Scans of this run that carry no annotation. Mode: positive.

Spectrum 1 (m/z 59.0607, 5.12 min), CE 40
59.061 100
50.208 2

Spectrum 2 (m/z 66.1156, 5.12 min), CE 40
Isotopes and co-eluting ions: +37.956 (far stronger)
66.116 100
62.087 2

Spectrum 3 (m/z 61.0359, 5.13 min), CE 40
61.040 100
230.248 1
160.525 1

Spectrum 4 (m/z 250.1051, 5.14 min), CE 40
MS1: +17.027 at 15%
114.067 100
160.968 12
162.100 7
232.076 3
98.985 3
118.077 2
250.107 2
208.856 2
207.958 2
160.836 2

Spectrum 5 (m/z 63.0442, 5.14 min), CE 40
63.044 100
56.532 2

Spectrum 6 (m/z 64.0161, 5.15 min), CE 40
57.331 100
53.704 95
52.875 95
55.097 94
58.726 87
59.896 86
51.384 82
60.094 82
54.081 78
58.121 78
52.251 77
55.057 76
59.388 76
51.457 71

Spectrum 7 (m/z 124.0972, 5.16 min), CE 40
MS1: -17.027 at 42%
83.061 100
111.973 53

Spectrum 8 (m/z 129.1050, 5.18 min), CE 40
129.105 100
111.082 25
84.045 13
100.094 6
98.078 4
107.884 3
81.898 3
69.970 2
75.052 2

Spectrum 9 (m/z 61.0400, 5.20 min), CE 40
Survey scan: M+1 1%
61.040 100

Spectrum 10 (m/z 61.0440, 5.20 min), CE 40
61.040 100

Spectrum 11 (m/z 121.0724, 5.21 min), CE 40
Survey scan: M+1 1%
61.040 100
53.118 57
55.258 54
54.757 51

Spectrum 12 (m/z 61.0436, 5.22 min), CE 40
61.040 100

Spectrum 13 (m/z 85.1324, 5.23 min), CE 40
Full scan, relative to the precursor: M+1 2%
68.130 100
85.132 64
66.116 48

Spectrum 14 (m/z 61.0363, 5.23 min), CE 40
61.040 100
52.525 1
52.812 1
57.769 1

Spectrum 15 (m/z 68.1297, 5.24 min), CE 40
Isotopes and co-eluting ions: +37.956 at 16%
66.116 100
68.130 5

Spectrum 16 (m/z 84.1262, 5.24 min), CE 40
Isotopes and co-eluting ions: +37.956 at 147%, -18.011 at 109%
56.050 100
51.031 22

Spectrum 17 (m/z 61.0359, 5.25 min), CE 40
51.727 100
52.968 97

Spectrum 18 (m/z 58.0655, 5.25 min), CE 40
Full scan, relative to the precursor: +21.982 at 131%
58.065 100
56.050 3

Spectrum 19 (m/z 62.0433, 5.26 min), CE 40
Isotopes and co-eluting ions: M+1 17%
62.043 100
62.037 67

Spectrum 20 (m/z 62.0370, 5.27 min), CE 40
62.043 100
62.037 69

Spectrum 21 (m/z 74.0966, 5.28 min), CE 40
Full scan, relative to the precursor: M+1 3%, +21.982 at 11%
74.097 100
74.060 26

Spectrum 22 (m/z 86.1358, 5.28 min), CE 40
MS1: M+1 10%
71.073 100
69.034 43
53.043 18

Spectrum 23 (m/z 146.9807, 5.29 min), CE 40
123.965 100
130.029 77
91.055 50
59.016 30
143.098 30

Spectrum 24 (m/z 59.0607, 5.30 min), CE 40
59.061 100
52.432 2

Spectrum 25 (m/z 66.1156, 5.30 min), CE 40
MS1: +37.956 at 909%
66.116 100
62.087 2

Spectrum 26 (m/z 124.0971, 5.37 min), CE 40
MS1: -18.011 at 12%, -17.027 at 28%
83.060 100
107.061 69
50.906 66

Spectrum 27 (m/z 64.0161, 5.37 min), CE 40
52.800 100
53.008 91
50.923 85
52.067 84
50.358 83
62.354 83
58.817 82
51.469 82
53.989 82
50.165 82
52.162 81
61.695 80
58.910 80
55.129 79

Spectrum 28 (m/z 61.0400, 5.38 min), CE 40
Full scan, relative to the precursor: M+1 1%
61.040 100
50.077 1

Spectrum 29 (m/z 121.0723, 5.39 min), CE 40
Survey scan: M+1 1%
104.058 100
71.620 16
94.143 15
107.278 14
57.725 13
56.518 13
64.328 11

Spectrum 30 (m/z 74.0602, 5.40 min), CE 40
74.060 100
58.065 2

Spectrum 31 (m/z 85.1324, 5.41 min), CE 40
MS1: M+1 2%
68.130 100
85.132 57
66.116 48

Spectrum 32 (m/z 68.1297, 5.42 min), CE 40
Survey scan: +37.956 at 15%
66.116 100
68.130 4

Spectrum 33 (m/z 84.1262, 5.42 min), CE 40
56.050 100
58.990 6

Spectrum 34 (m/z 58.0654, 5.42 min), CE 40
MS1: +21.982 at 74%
58.065 100
56.050 3

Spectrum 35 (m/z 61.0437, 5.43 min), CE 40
61.040 100
92.446 1
198.802 1
74.918 1
265.821 1
261.106 1
87.172 1
66.696 1
153.562 1
325.074 1
119.549 1

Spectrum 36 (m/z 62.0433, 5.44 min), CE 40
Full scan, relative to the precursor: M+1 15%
62.043 100
58.830 1

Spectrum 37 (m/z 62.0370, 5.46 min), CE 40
62.037 100
54.795 2

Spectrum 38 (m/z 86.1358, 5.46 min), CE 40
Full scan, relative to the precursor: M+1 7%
69.034 100
71.073 85
60.052 39
58.066 36
60.048 36
74.906 34

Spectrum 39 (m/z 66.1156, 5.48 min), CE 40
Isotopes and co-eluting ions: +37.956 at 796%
66.116 100
62.088 2
50.014 1

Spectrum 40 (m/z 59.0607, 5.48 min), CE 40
59.061 100
56.293 2

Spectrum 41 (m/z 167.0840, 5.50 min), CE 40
121.085 100
120.081 16
104.058 6
132.053 3
108.053 2

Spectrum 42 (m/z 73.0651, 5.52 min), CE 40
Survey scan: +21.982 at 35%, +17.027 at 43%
73.065 100
55.055 6

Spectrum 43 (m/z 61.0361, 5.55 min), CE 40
61.040 100

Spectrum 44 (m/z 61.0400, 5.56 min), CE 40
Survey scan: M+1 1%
61.040 100

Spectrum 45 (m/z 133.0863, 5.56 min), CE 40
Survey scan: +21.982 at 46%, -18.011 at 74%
105.070 100
58.999 40

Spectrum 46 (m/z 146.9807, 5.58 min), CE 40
123.965 100
130.029 69
91.054 56
66.045 23

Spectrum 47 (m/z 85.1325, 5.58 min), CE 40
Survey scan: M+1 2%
68.130 100
85.132 59
66.116 48

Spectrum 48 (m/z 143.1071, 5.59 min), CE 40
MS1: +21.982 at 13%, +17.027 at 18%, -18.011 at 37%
58.066 100
84.081 100
98.097 78
115.087 69

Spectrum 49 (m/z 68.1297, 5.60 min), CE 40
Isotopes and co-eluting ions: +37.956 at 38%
66.116 100
68.130 4

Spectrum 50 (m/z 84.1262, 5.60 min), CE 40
56.050 100
82.065 4
50.965 4

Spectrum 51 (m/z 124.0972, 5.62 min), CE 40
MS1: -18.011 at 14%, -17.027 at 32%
83.060 100
107.061 69

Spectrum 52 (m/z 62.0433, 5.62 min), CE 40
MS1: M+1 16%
62.043 100
56.619 2

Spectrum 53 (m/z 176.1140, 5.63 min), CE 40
129.105 100
111.081 6
176.114 4
140.080 2

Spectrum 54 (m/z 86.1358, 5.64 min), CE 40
71.073 100
69.034 78
58.066 58
69.070 19

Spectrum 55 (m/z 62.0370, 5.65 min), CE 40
62.043 100
62.037 70

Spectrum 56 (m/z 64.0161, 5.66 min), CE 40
59.058 100

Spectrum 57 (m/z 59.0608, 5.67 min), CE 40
59.061 100
58.066 40
59.050 21

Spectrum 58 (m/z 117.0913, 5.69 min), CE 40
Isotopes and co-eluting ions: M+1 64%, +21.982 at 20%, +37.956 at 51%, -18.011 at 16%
59.073 100
58.066 79

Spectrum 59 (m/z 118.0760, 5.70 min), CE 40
59.073 100
58.066 75

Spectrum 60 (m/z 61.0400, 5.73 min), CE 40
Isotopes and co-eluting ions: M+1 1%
61.040 100

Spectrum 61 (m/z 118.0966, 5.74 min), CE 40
59.073 100
58.065 74
70.072 4

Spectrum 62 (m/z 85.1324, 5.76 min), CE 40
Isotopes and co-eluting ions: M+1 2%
68.130 100
85.132 60
66.116 47

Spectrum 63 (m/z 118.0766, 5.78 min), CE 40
59.073 100
58.065 92

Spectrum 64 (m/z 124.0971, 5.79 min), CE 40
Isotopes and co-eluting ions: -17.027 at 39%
81.070 100
83.061 64
89.923 60
79.000 59

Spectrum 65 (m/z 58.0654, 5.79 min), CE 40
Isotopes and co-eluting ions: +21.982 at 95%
58.065 100
56.050 4

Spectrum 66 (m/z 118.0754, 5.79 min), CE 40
59.073 100
58.065 75
66.939 3
61.081 3

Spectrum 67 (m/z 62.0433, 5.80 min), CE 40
62.043 100
62.037 65

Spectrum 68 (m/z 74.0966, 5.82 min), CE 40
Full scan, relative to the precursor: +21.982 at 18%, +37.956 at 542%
74.097 100
56.050 1

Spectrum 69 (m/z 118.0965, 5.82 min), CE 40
59.073 100
58.065 76
53.005 5

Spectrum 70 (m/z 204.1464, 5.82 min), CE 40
85.029 100
145.050 14
60.081 12
144.102 4

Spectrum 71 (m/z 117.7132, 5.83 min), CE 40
59.073 100
58.065 81
109.086 4

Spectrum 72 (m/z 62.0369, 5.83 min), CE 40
62.043 100
62.037 71

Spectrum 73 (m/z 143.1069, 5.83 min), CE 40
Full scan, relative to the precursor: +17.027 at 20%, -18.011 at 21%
84.081 100
115.087 75
58.065 54
98.096 50
101.881 38

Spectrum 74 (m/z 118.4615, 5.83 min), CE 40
59.073 100
58.065 98
76.982 7

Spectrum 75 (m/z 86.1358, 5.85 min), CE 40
58.066 100
69.034 97
71.073 82
51.958 27

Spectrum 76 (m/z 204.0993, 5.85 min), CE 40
85.029 100
145.050 14
60.081 11
144.102 4

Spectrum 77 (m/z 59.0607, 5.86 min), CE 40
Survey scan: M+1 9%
59.061 100
58.065 40
59.049 20

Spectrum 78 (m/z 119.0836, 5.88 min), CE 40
60.077 100
59.069 73
59.073 60
58.065 53

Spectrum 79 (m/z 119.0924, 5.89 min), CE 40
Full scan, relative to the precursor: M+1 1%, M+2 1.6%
119.090 100
60.077 10
59.069 7
59.073 6
58.065 5

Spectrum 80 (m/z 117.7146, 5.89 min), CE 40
59.073 100
58.065 84
90.923 6

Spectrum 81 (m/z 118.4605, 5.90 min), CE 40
59.073 100
58.065 91
95.916 7
77.959 6
55.012 6

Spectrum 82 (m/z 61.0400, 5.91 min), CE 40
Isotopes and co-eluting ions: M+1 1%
61.040 100
53.869 1

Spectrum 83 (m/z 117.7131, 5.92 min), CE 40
59.073 100
58.065 85
98.087 5
56.019 4

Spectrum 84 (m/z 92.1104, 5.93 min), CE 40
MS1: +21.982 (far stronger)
92.110 100
66.042 70
89.777 52
65.719 51
89.290 50

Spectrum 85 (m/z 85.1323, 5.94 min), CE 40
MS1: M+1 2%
68.130 100
85.132 56
66.116 50

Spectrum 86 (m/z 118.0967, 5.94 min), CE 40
59.073 100
58.065 75
83.945 4

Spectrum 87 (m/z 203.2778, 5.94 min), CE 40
85.029 100
145.050 15
60.081 13
144.102 4

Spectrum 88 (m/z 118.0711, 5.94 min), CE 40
59.073 100
58.065 80

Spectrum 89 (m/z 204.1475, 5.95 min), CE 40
85.029 100
145.050 12
60.081 12
144.102 3

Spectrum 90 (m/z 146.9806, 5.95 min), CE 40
91.054 100
123.965 95
130.029 46
84.044 44
64.927 36
71.049 32
67.034 31

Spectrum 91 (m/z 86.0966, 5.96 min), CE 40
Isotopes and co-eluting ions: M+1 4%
86.096 100
72.991 12

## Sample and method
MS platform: Thermo Q Exactive HF-X Orbitrap
Study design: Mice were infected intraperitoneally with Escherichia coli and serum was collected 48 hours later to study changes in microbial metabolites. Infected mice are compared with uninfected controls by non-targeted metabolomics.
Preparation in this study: Serum extracted with 10 volumes ice-cold 80% methanol with 13C6-hippuric acid internal standard; HILIC (SeQuant ZIC-pHILIC) LC-MS on Q Exactive HF-X, full MS with polarity switching; pooled QC with data-dependent MS/MS.
Run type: pooled QC
Method: positive ion data-dependent MS/MS
Sample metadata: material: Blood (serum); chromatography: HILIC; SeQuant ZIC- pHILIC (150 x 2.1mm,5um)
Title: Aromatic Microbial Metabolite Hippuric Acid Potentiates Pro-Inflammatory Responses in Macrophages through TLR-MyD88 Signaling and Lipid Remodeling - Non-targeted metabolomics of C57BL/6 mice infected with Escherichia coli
